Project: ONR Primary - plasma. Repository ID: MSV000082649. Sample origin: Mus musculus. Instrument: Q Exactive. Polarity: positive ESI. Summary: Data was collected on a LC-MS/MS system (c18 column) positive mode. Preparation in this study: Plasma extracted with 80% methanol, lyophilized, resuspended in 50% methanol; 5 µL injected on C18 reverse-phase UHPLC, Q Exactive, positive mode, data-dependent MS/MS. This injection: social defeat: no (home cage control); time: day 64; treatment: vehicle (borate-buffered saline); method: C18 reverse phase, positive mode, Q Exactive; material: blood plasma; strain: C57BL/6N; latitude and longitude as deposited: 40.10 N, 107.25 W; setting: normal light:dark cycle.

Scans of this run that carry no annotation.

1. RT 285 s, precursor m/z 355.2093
61.9611/5.5,
116.9528/6.5,
152.8802/8.0,
355.2087/100.0

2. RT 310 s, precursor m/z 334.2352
63.0817/3.5,
220.1314/8.1,
316.2628/28.1,
331.7727/4.8,
334.2345/100.0

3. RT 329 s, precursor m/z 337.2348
66.9763/5.3,
76.0647/5.7,
337.2319/100.0

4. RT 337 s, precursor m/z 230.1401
84.9595/4.5,
124.0870/6.5,
148.0865/15.8,
192.9097/4.4,
210.9212/5.4,
230.1399/100.0

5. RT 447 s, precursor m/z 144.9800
62.9294/19.1,
103.9554/14.1,
121.9660/100.0

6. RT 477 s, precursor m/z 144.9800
62.9294/18.8,
103.9554/13.4,
121.9660/100.0,
144.9819/3.1

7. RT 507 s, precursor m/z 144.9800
62.9294/17.9,
103.9555/13.7,
121.9660/100.0,
144.9820/3.2

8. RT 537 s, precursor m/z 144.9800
62.9294/20.3,
103.9554/14.0,
121.9660/100.0,
144.9820/3.1

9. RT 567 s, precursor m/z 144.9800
62.9294/17.5,
103.9555/11.7,
121.9660/100.0

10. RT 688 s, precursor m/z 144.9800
62.9294/18.7,
103.9555/13.2,
121.9661/100.0
